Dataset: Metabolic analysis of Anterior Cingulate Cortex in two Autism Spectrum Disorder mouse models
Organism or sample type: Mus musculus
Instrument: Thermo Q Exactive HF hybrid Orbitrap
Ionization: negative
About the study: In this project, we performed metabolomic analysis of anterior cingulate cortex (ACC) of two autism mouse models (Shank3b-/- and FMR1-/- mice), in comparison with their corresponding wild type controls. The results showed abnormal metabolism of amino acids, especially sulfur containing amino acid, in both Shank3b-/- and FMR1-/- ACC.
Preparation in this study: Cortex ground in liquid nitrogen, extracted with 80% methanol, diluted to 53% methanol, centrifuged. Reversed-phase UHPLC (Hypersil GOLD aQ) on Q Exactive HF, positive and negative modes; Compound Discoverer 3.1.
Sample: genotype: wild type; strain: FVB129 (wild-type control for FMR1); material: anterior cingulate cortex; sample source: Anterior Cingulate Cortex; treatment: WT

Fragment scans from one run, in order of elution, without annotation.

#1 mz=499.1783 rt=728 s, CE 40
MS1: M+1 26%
55.1311 46
71.1269 46
137.8667 43
295.5662 41
330.3643 41
391.6247 42
499.1761 100

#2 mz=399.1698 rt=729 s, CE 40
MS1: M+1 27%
97.8599 5
113.8888 5
129.9170 6
154.9478 100
172.9593 6
244.1689 5
302.2935 9
355.2520 6
381.1631 7
399.1700 11

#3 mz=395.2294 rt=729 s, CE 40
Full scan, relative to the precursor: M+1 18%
51.3346 36
57.8109 34
59.0139 100
85.1650 34
109.6321 42
138.8704 40
224.1767 37

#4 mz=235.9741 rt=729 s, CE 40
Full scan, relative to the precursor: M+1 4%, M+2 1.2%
59.0140 100
191.9845 8
235.9740 5

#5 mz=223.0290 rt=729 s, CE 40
74.9910 17
89.0025 3
139.1249 3
149.0110 11
166.0649 9
195.1407 6
206.9988 4
223.0294 100

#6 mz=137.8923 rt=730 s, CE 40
66.2796 10
75.0854 11
135.6290 15
137.8922 100

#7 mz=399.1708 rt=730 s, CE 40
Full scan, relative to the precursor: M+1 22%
109.0403 6
109.9197 6
154.9479 100
172.9588 7
267.9075 6
302.2790 10
399.1696 10

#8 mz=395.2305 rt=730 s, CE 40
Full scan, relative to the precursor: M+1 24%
59.0140 100
77.9544 74
172.2126 61
235.1524 59
308.0065 73

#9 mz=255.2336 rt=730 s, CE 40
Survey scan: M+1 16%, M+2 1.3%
255.2336 100
255.2992 2

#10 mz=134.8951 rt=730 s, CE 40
99.9261 6
134.8950 100

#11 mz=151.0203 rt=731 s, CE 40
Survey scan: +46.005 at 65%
56.9001 6
65.0520 5
71.0350 5
111.9743 5
118.8991 9
131.0141 100
132.0130 23
136.0165 22

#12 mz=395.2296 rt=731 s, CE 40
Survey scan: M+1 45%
59.0139 100
59.1895 53
104.8324 49
252.8100 58

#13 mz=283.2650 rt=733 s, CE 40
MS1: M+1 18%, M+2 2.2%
219.1400 1
283.2650 100

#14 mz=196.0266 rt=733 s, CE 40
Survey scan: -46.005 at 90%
125.9062 26
129.8745 26
132.0133 100
133.0097 82
136.1260 32
137.0296 30
148.0278 29
158.8556 30
176.0200 61

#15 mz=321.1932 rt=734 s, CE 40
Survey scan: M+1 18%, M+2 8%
76.9703 51
80.9654 6
94.9809 10
134.9951 4
141.9292 3
142.9261 5
150.9897 9
182.8469 3
233.7313 3
287.1511 7
303.0475 6
303.1819 44
305.1620 7
321.1930 100

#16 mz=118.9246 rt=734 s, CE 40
75.9872 1
99.9259 2
101.9241 4
118.9246 100

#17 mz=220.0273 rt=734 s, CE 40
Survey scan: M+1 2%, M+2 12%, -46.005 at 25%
79.9262 2
81.1083 2
86.0104 2
88.0062 7
89.0026 8
117.9289 3
119.9241 2
142.9252 2
143.9251 5
175.9519 2
176.0215 2
202.0151 2
202.8533 4
220.0272 100

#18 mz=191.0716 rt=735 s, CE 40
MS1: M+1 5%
59.0141 100
136.8523 9
148.9395 36
159.0456 22
191.0727 10

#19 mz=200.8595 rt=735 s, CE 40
99.9261 100
200.8597 67

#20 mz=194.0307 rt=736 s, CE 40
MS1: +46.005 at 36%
52.0019 39
55.0153 43
59.0140 100
62.9069 39
130.0176 48
138.1836 40

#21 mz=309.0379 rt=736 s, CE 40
71.0904 49
94.9738 43
142.9254 100
177.0169 71
191.8060 52
199.8516 51
233.8685 45

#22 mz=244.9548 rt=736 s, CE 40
142.9253 100
143.9251 10
244.9556 51

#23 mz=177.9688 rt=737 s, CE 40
59.0140 100
90.8668 7
90.9086 7
108.9244 7
175.1813 8

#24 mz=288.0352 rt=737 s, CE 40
76.0332 13
142.9254 20
163.0005 11
180.0450 12
288.0349 100

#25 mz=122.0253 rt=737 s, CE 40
66.0350 43
94.0301 100
114.1085 15
122.0252 78

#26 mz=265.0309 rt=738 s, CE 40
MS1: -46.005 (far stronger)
131.0145 24
131.1449 7
133.0095 100
142.9254 17
164.9567 6
175.1231 8
221.0252 21
224.2740 7
265.0306 37

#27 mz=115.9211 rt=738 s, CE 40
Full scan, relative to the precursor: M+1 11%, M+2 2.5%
99.9261 41
115.9210 100

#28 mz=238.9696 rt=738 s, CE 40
59.0140 100
74.9909 8
116.9287 22
142.9246 7
194.9072 13
211.9452 8
223.0284 67

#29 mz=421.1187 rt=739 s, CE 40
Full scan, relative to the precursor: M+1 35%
78.4504 26
81.2915 23
101.9358 25
166.6966 26
265.1652 23
421.1171 100

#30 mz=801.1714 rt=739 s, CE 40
96.0093 100
98.0396 43
110.0244 46
127.0516 59
128.0355 86
129.0674 60
166.0636 39
172.9615 62
208.1114 58
224.1055 46
302.3001 59
320.8898 40

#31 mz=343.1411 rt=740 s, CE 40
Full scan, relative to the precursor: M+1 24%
82.0100 27
91.9427 27
102.8545 27
120.9119 28
141.9290 35
142.9253 71
149.1392 37
176.8949 32
177.9043 43
239.1363 26
275.2948 33
343.1420 100

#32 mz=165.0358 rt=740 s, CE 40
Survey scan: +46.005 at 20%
73.9775 23
118.9249 34
136.0784 22
145.0297 100

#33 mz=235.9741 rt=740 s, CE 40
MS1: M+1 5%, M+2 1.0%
59.0140 100
191.9846 8
235.9740 5

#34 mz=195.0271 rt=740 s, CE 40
61.8090 24
63.2997 23
66.4875 22
101.1424 24
131.0140 70
176.8952 100

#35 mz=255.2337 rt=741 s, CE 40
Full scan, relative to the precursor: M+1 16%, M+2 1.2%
255.2338 100
255.2993 1

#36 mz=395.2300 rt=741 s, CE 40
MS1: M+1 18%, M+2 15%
53.0744 22
59.0140 77
87.8669 22
140.1688 22
195.8332 23
195.8558 21
302.2828 100
352.7405 26

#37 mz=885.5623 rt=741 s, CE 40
82.0298 37
87.0566 64
96.0093 73
109.0407 59
110.0248 69
124.0407 45
127.0518 96
128.0357 100
129.0679 83
208.1102 74
224.1054 36
421.8430 42

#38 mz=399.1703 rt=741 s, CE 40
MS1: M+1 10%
54.0079 4
154.9479 100
172.9589 8
175.1501 5
302.3009 5
383.1362 5
399.1691 10

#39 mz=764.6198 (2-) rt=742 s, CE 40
127.0515 100
128.0355 82
165.1029 43
180.0784 68
208.1092 57
224.9673 56
226.1184 42
239.1639 46
602.5884 49
744.9400 55
802.0242 59

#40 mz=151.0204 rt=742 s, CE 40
118.9011 6
131.0143 100
132.0132 33
136.0172 19
151.0217 7

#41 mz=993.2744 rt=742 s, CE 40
81.9595 63
127.0528 79
128.0359 100
129.0680 89
149.9704 80
208.1101 75
456.7142 72
509.2161 80
731.0693 72

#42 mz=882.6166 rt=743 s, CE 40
61.8954 69
128.0359 100
193.2137 72
297.9037 70

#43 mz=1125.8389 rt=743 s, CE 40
127.0519 80
128.0358 88
165.0539 59
208.1105 66
246.9745 51
284.9906 59
302.2846 100
376.7849 62
639.1475 61
1020.5366 60
1093.7183 70

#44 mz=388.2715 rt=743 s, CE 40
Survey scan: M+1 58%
51.8710 82
57.1035 81
91.8184 100
318.9846 99

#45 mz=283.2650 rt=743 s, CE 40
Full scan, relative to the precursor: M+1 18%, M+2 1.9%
283.1596 1
283.1916 2
283.2650 100
283.3432 1
283.3547 1

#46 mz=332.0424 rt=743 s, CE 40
141.9288 26
142.9252 100
292.8800 23
314.0344 35
332.0408 63

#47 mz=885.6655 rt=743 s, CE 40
64.9290 75
110.0244 100
125.0834 55
127.0517 77
128.0362 67
203.1863 63
318.9087 71
741.9504 67
767.2166 78
822.8868 83

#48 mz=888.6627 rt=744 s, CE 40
250.3126 64
302.2698 72
302.3059 100
597.9329 61

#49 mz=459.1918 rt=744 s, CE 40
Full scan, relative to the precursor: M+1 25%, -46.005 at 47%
66.9368 29
82.1080 27
164.9836 28
193.1189 30
207.9295 30
302.2750 100

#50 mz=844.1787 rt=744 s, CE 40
129.9095 79
287.8428 87
307.1961 100
393.9541 99
680.1541 95

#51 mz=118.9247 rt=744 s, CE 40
99.9261 2
101.9246 4
102.9302 1
118.9246 100

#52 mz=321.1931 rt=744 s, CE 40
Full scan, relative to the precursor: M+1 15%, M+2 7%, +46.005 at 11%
74.9908 3
76.9703 49
94.9808 11
117.0488 3
134.9944 5
136.9733 3
141.9293 3
142.9260 4
150.9893 8
152.9687 4
287.1513 6
303.1821 42
305.1624 6
321.1929 100

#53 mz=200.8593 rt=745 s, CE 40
99.9261 100
100.9262 4
200.8597 70

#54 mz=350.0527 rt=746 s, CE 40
55.8499 85
68.5000 89
82.8443 100
117.1252 93
136.2458 96
173.5227 93

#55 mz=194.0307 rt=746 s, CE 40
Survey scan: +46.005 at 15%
59.0140 100
69.5934 39
81.6302 41
129.5385 47
130.0174 86
176.0199 59

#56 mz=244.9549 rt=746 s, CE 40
142.9253 100
143.9256 8
244.9555 46

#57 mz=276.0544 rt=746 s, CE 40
94.0757 11
130.0176 82
131.0140 100
142.9252 22
143.9252 17
144.0332 38
145.0295 51
232.0481 28
243.8512 13
252.3197 12
258.0460 14
265.0000 13
265.8532 12
276.0543 57

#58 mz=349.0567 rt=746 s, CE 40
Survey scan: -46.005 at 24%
81.3167 96
218.0336 100

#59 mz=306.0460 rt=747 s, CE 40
130.0174 20
131.0142 28
174.0245 87
175.0210 83
177.1996 8
223.7781 8
244.0299 14
262.0377 18
288.0355 100
288.3166 9
289.0333 11
306.0460 18

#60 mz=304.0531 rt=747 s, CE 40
84.0965 27
116.9292 28
129.0211 29
141.0700 30
173.0283 93
174.0251 100
286.0429 94
287.0432 29
304.0515 67

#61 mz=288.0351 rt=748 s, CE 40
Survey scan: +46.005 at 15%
78.2717 11
101.1425 10
142.9252 27
225.4786 16
288.0356 100

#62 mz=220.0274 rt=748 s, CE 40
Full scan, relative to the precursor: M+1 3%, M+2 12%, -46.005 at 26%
79.9928 1
87.0069 3
88.0060 5
89.0026 9
117.9290 4
118.9261 3
136.9329 1
143.9250 4
176.0208 2
202.0178 2
220.0272 100

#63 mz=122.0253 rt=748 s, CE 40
66.0352 46
94.0301 91
122.0254 100

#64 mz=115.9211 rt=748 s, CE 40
99.9261 38
115.9210 100

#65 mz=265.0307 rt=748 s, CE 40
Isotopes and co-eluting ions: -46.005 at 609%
131.0135 19
132.0130 8
133.0095 100
142.9248 9
221.0231 23
245.0245 6
247.0187 6
265.0321 25

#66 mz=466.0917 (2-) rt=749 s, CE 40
77.5241 41
111.4141 38
121.0302 100
124.3989 44
127.4457 43
178.0280 76
186.4212 45
230.0037 46
274.0473 63
286.9891 46
302.2998 54
370.9416 41
398.8035 42
913.0300 50

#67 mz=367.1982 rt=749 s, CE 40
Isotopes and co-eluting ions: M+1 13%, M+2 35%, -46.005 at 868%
54.4096 65
90.7598 53
113.3080 67
142.9254 100
287.9998 73
318.9520 68

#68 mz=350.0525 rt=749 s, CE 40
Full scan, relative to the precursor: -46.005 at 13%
129.9154 42
146.8080 46
160.1600 55
186.0468 47
218.0315 100
258.8497 46
324.3861 51

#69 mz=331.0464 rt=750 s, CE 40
57.9846 12
83.0401 13
136.1511 14
142.9256 100
214.0714 13
262.8122 13
302.2969 28
313.0338 19
331.0460 25

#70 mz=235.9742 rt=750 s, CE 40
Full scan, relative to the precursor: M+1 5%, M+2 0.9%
59.0140 100
191.9845 8
235.9740 4

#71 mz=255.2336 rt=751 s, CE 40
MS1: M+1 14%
63.8078 1
255.2337 100

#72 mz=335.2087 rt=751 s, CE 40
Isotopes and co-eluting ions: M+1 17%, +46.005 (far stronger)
65.9862 14
73.0819 15
108.9973 25
142.9262 26
159.1687 17
302.3046 24
303.1816 63
335.2070 100

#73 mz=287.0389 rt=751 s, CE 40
59.0140 16
73.0458 11
142.9254 39
158.1398 13
237.7445 13
287.0396 100

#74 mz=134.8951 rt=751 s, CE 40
99.9259 5
117.9190 1
134.8951 100

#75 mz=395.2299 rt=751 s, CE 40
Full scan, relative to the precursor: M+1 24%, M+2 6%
59.0139 100
84.9618 20
96.0974 20
138.9866 22

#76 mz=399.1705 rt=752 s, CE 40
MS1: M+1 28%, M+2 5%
154.9479 100
172.9573 8
399.1691 11

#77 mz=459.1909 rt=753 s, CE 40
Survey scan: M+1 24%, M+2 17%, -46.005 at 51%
50.2419 78
57.8203 73
63.1022 73
89.3005 76
89.6147 88
145.4106 81
172.9570 100

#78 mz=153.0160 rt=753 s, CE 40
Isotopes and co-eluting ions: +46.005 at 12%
75.6744 5
83.9954 6
133.0098 100
153.0163 19

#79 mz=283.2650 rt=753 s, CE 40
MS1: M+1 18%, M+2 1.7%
129.9154 1
283.2650 100

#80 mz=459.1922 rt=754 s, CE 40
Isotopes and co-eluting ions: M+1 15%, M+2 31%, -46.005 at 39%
74.4602 60
75.5817 58
78.7721 58
84.9792 63
88.2958 63
169.7730 71
302.2894 100
321.4859 69
413.0424 69

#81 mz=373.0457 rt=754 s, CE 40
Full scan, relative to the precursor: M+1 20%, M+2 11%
117.8360 29
208.9782 67
225.0079 48
357.0152 100
373.0493 32

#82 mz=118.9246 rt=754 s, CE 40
73.0750 1
99.9259 2
101.9242 4
101.9308 1
118.9246 100

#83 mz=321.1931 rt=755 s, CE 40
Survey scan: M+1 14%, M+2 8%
74.9908 4
76.9703 48
94.9807 9
134.9942 3
136.9735 3
142.9247 3
150.9892 8
152.9685 5
189.0372 2
287.1514 7
303.0496 2
303.1822 47
305.1628 7
321.1927 100

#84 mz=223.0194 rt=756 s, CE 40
89.0026 21
111.0676 13
121.9260 12
179.0117 13
200.8518 13
223.0215 100

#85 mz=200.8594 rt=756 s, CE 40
99.9261 100
100.9263 4
200.8597 70

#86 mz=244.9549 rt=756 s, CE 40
142.9254 100
143.9250 8
244.9553 48

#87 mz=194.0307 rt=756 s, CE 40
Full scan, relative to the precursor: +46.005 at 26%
59.0140 95
73.0792 82
130.0180 100
131.0147 82
149.1365 87

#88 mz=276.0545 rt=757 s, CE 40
84.1059 7
130.0174 69
131.0139 100
142.9251 13
144.0333 39
145.0298 37
232.0467 27
258.0443 11
276.0552 49

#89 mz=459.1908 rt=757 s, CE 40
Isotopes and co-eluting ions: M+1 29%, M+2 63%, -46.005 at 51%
50.0116 64
99.1057 74
169.8525 86
172.9621 100
368.9934 71

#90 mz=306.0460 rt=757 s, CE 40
117.9551 7
130.0177 15
131.0138 22
174.0244 100
175.0205 87
237.9654 7
244.0280 11
262.0428 10
288.0354 96
289.0304 11
302.2769 11
306.0462 23

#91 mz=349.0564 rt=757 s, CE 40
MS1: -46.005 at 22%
56.2302 57
60.2574 67
76.3192 61
127.2865 56
209.7207 59
217.0351 87
218.0321 100
